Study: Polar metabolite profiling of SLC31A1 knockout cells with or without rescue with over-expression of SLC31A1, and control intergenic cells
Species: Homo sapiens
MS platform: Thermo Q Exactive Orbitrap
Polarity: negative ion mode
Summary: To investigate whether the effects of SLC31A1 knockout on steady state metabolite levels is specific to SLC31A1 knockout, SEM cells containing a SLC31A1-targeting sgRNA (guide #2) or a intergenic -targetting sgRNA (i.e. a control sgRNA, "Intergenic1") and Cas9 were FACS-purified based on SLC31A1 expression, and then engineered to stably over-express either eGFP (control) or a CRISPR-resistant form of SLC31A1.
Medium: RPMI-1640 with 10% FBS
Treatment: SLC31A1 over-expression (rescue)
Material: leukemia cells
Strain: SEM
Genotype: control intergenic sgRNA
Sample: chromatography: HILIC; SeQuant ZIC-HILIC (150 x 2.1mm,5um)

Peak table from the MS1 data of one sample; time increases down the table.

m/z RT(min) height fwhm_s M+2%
372.971 10.40 1.1e6 13 -
154.947 10.40 7.3e5 48 -
127.999 10.40 4.6e5 16 -
468.960 10.40 4.0e5 8 -
168.991 10.40 3.1e5 11 -
390.982 10.43 1.4e6 12 6
202.072 10.43 7.2e5 26 -
297.883 10.43 5.6e5 18 -
350.861 10.43 4.0e5 19 -
394.987 10.43 3.6e5 14 -
447.959 10.44 8.0e5 8 -
273.943 10.44 6.9e5 9 -
586.993 10.44 3.7e5 13 -
290.945 10.45 3.3e6 16 1
85.030 10.45 1.7e6 18 -
165.040 10.45 1.6e6 24 -
458.903 10.45 1.3e6 21 52
96.978 10.45 1.3e6 14 -
294.994 10.45 1.1e6 14 -
152.981 10.45 7.2e5 18 -
293.052 10.45 6.8e5 10 -
127.004 10.45 6.8e5 13 -
157.014 10.45 6.8e5 11 -
218.031 10.45 6.7e5 32 -
308.956 10.45 6.4e5 11 -
419.069 10.45 6.4e5 10 -
198.954 10.45 6.1e5 54 -
465.970 10.45 5.4e5 8 -
130.999 10.45 4.5e5 24 -
487.021 10.45 4.0e5 10 -
371.975 10.45 3.5e5 10 -
382.551 10.45 3.2e5 13 -
313.005 10.45 3.2e5 13 -
294.831 10.45 3.1e5 14 -
390.037 10.47 2.5e6 10 -
226.950 10.47 3.2e5 11 -
427.054 10.48 3.0e6 8 -
99.009 10.48 2.7e6 24 -
383.047 10.48 2.2e6 11 4
401.058 10.48 2.0e6 10 -
